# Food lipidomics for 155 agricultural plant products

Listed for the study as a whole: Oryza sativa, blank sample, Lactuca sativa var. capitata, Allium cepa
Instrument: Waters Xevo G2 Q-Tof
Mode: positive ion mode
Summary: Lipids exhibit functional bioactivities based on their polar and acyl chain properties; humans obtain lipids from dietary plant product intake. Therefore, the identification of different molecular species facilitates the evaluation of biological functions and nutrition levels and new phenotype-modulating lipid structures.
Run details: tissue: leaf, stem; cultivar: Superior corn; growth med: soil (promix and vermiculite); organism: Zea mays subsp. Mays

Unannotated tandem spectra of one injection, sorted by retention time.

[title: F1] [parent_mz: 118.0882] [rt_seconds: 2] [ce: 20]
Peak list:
x=118.0923 y=100
x=118.0859 y=63

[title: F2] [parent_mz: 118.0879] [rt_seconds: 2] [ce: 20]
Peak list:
x=118.0852 y=100

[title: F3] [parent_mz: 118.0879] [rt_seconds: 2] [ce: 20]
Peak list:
x=118.0933 y=100
x=118.0829 y=73

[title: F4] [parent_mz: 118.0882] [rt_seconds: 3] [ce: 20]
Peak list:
x=103.0664 y=100

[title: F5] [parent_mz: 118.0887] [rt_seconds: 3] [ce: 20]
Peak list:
x=118.0844 y=100
x=118.0918 y=95

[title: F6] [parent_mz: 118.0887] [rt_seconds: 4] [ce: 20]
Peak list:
x=118.0964 y=100

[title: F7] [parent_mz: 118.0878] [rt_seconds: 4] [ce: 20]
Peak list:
x=118.0851 y=100
x=118.0941 y=17

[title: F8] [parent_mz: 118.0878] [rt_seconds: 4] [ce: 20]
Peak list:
x=118.0868 y=100

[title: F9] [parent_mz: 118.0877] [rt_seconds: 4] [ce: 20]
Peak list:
x=118.0876 y=100
x=114.6935 y=55
x=101.3206 y=47

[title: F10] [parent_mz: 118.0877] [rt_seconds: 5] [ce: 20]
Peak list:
x=118.0784 y=100
x=118.0882 y=63
x=118.0967 y=26

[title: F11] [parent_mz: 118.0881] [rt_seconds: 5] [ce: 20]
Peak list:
x=118.0918 y=100
x=118.0695 y=22

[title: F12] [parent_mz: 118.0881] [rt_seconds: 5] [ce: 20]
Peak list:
x=118.0895 y=100

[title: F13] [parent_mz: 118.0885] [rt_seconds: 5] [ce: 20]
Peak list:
x=118.0918 y=100

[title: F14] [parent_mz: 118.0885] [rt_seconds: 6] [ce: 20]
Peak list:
x=118.0868 y=100

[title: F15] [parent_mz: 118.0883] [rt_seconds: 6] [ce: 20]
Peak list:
x=118.0892 y=100
x=101.3470 y=42

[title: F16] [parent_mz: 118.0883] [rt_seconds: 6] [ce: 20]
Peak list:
x=118.0826 y=100
x=118.1112 y=5

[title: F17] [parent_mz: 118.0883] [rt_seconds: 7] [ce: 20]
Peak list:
x=118.0909 y=100
x=118.0834 y=44

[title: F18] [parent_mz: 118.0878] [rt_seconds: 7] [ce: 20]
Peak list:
x=118.0888 y=100
x=101.0216 y=50

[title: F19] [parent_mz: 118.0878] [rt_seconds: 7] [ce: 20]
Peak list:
x=118.0745 y=100

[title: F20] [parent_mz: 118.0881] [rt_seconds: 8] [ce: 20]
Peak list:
x=104.4861 y=100

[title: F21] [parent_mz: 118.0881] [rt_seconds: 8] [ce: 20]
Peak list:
x=118.0909 y=100

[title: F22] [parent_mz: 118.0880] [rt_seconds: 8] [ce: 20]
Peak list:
x=118.0878 y=100
x=103.8734 y=62

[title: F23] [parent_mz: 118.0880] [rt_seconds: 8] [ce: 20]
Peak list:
x=118.0863 y=100
x=118.1207 y=33

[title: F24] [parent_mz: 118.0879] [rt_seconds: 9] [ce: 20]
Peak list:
x=118.0852 y=100

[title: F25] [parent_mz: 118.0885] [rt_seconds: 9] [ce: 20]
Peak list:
x=118.0889 y=100

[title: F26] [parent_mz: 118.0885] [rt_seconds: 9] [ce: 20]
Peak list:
x=118.0852 y=100

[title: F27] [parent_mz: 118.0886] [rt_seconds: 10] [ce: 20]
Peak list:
x=118.0876 y=100

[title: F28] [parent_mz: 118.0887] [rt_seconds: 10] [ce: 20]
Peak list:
x=118.0951 y=100

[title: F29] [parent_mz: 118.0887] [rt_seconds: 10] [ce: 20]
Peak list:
x=118.0889 y=100

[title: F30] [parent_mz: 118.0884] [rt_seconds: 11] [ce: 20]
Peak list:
x=118.0855 y=100

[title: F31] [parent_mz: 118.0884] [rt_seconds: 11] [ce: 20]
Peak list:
x=118.0873 y=100

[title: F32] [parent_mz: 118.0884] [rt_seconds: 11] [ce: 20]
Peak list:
x=118.0887 y=100

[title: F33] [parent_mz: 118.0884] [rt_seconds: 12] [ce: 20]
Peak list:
x=100.0718 y=100
x=118.0915 y=14
x=118.0845 y=10

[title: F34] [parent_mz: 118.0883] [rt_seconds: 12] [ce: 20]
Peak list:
x=118.0899 y=100
x=118.0984 y=40

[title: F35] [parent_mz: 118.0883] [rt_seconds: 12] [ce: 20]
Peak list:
x=118.0832 y=100

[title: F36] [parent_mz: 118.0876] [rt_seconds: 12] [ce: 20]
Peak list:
x=118.0807 y=100

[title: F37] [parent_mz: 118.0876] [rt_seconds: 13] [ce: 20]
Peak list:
x=118.0884 y=100

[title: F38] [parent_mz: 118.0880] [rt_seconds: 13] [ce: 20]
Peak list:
x=118.0902 y=100

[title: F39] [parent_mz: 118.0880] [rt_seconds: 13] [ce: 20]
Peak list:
x=118.0843 y=100

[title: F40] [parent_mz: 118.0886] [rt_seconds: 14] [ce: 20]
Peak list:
x=118.0930 y=100

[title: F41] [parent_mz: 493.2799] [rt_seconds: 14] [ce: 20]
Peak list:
x=265.0869 y=100
x=368.1172 y=44
x=155.1205 y=32
x=119.0545 y=30
x=464.2498 y=26
x=251.0556 y=23
x=229.2063 y=23
x=145.0231 y=22
x=251.0700 y=22
x=247.0653 y=21
x=149.0728 y=16
x=120.0600 y=13
x=112.1118 y=12
x=223.0834 y=12
x=210.0766 y=10
x=149.0622 y=9
x=224.0704 y=9
x=153.0868 y=9
x=254.0932 y=8
x=110.0918 y=8
x=253.0909 y=8
x=100.0775 y=7

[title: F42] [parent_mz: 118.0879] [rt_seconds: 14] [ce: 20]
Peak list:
x=118.0843 y=100

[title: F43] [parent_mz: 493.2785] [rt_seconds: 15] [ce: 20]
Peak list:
x=493.2764 y=100
x=265.0863 y=40
x=119.0478 y=18
x=229.1528 y=17
x=120.0632 y=15
x=251.0723 y=14
x=253.0855 y=10
x=145.0325 y=9
x=450.2271 y=8
x=155.1288 y=7
x=267.0898 y=7
x=215.1949 y=6
x=121.0705 y=6
x=210.0938 y=6
x=100.0753 y=6
x=348.1447 y=5
x=423.1834 y=5
x=168.0824 y=5
x=154.0923 y=5
x=338.1787 y=5
x=209.0842 y=5
x=476.2650 y=5

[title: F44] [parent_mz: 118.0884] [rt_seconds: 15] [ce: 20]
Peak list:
x=118.0835 y=100

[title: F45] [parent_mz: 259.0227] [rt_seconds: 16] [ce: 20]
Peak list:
x=104.1002 y=100
x=244.1240 y=89
x=198.1962 y=85
x=104.1081 y=78
x=101.0107 y=67

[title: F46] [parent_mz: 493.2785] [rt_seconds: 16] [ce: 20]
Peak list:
x=493.2796 y=100
x=265.0818 y=26
x=331.0647 y=21
x=155.1121 y=21
x=229.2108 y=14
x=265.0959 y=12
x=209.0857 y=12
x=229.1971 y=11
x=266.0847 y=11
x=331.0861 y=10
x=119.0541 y=9
x=411.2228 y=9
x=119.0485 y=9
x=155.1297 y=8
x=464.2363 y=8
x=181.0879 y=8
x=450.2470 y=7
x=251.0664 y=7
x=149.0580 y=7
x=252.0734 y=6
x=120.0565 y=5
x=145.0298 y=5

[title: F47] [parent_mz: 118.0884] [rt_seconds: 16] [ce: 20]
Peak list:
x=118.0900 y=100

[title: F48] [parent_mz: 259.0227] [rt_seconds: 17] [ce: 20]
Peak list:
x=131.9781 y=100
x=107.0758 y=18
x=214.1329 y=18
x=124.0770 y=16
x=104.1152 y=13
x=166.0507 y=12
x=125.0033 y=12
x=132.0828 y=12
x=181.0642 y=12
x=123.0744 y=11
x=131.0870 y=11
x=104.1038 y=11
x=129.0620 y=11
x=155.1628 y=11
x=101.0273 y=10
x=166.0619 y=10

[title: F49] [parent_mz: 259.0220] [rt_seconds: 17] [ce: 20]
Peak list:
x=133.0977 y=100
x=133.0770 y=87
x=121.0992 y=72
x=175.0878 y=59
x=234.1479 y=59
x=107.0483 y=54
x=150.0257 y=54
x=139.0339 y=46
x=166.0502 y=46
x=168.0832 y=46

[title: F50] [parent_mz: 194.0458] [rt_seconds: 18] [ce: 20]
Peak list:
x=133.1139 y=100
x=150.0614 y=93
x=150.0542 y=82
x=110.0631 y=79
x=134.0163 y=64
x=120.0375 y=49
x=151.0241 y=45
x=166.0535 y=38
x=127.0376 y=34
x=140.0715 y=32
x=122.0660 y=31
x=135.0329 y=31
x=138.0541 y=31
x=123.0474 y=30
x=134.0303 y=29
x=150.0693 y=29
x=150.0355 y=26
x=151.0644 y=26
x=156.1431 y=25
x=107.0442 y=21
x=151.0371 y=21
x=176.1156 y=20

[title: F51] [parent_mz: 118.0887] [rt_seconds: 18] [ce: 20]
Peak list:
x=118.3183 y=100

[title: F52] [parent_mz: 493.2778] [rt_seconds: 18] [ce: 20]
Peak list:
x=493.2843 y=100
x=155.1204 y=93
x=265.0862 y=93
x=331.0736 y=88
x=251.0671 y=67
x=212.1773 y=49
x=120.0624 y=46
x=266.0811 y=46
x=331.0899 y=46
x=146.0408 y=46
x=291.1145 y=33
x=119.0500 y=33
x=249.0791 y=29
x=265.1102 y=25
x=209.0788 y=22
x=189.1532 y=20
x=229.1966 y=20
x=322.1474 y=19
x=348.1677 y=19
x=153.0967 y=18
x=266.0976 y=18
x=100.0840 y=18

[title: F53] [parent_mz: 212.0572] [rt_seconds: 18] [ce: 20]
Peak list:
x=110.0597 y=100
x=150.0184 y=82
x=107.0412 y=23
x=166.0479 y=23
x=109.1057 y=13
x=123.0516 y=11
x=149.0528 y=11
x=168.1100 y=7
x=150.0498 y=7
x=107.0831 y=7
x=179.0194 y=7
x=151.0229 y=7
x=111.0512 y=6
x=107.0926 y=5
x=123.0441 y=5
x=105.0641 y=4
x=111.0421 y=4
x=134.0249 y=4
x=139.0406 y=4
x=138.0528 y=4
x=122.0628 y=4

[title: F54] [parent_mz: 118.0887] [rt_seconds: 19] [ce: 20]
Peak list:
x=118.0933 y=100

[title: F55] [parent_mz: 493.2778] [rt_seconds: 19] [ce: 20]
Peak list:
x=265.0800 y=100
x=331.0872 y=67
x=251.0619 y=61
x=119.0485 y=58
x=153.0981 y=49
x=464.2515 y=45
x=100.0799 y=44
x=322.1476 y=38
x=225.1165 y=37
x=145.0369 y=34
x=229.2014 y=26
x=209.0857 y=24
x=265.0950 y=22
x=214.1908 y=21
x=119.0552 y=20
x=464.1837 y=19
x=170.1401 y=18
x=419.1953 y=18
x=155.1162 y=17
x=270.0992 y=15
x=175.1384 y=15
x=420.2102 y=15

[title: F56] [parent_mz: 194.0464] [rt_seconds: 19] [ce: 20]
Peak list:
x=166.0478 y=100
x=110.0626 y=46
x=151.0323 y=45
x=150.0665 y=42
x=111.0618 y=37
x=149.1042 y=36
x=139.0588 y=26
x=107.0500 y=25
x=178.0523 y=24
x=122.0091 y=22
x=106.0408 y=18
x=107.0890 y=17
x=150.0524 y=17
x=107.0303 y=16
x=124.0394 y=16
x=136.0172 y=16
x=123.0451 y=14
x=118.0274 y=14
x=107.0381 y=13
x=136.0489 y=13
x=123.0520 y=12
x=161.0670 y=12

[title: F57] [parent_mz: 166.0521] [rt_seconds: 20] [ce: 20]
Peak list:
x=133.0212 y=100
x=106.0282 y=80
x=110.0623 y=80
x=125.0662 y=59
x=121.0486 y=38
x=134.0580 y=32
x=151.0306 y=32

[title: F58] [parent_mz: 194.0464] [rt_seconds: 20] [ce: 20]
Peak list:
x=152.1412 y=100
x=122.0590 y=27
x=138.0553 y=20
x=109.0559 y=16
x=152.0405 y=13
x=136.0424 y=13
x=166.0547 y=13
x=124.0362 y=11
x=124.0428 y=11
x=178.0533 y=11
x=135.0760 y=10
x=150.0568 y=10
x=135.1108 y=8
x=107.0417 y=8
x=106.0298 y=7
x=134.0207 y=7
x=158.1037 y=6
x=108.0904 y=6
x=124.0796 y=6
x=152.1718 y=6
x=161.0557 y=6

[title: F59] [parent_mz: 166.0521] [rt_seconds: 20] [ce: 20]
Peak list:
x=166.0518 y=100
x=120.0458 y=84
x=151.0253 y=72
x=122.0635 y=62
x=106.9085 y=48
x=151.0346 y=46
x=120.0821 y=42
x=105.0674 y=36
x=110.0629 y=36

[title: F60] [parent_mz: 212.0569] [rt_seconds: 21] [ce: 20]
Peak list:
x=110.0597 y=100
x=122.0688 y=19
x=109.1046 y=13
x=111.0786 y=10
x=166.0492 y=10
x=124.0552 y=7
x=138.0536 y=7
x=175.1396 y=7
x=160.0824 y=7
x=107.0309 y=6
x=108.0478 y=6
x=107.0383 y=6
x=125.0535 y=6
x=107.0847 y=5
x=135.0409 y=5
x=115.0526 y=5
x=116.0370 y=5
x=121.0710 y=5
x=167.0572 y=5
x=108.0815 y=5
x=134.0320 y=5
x=136.0448 y=5

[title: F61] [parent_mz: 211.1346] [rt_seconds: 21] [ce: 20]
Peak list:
x=166.0500 y=100
x=110.0601 y=73
x=111.0418 y=60
x=136.0435 y=53
x=105.0743 y=45
x=110.0674 y=44
x=123.0830 y=39
x=151.0255 y=38
x=194.0438 y=30
x=195.1365 y=28
x=106.0334 y=28
x=111.8657 y=25
x=149.1069 y=24
x=149.0518 y=23
x=122.0553 y=23
x=120.0476 y=20
x=138.0590 y=18
x=151.1202 y=18
x=162.9924 y=18
x=125.0651 y=17
x=106.0220 y=15
x=109.0688 y=15

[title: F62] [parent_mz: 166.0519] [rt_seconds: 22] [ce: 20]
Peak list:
x=120.0890 y=100
x=150.0519 y=80
x=124.0733 y=60
x=123.0843 y=45

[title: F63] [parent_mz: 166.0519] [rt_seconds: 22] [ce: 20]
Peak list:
x=151.0688 y=100
x=110.0599 y=27
x=110.0549 y=20
x=123.9230 y=15
x=112.0834 y=13
x=154.0773 y=13
x=123.9338 y=12
x=111.0967 y=12
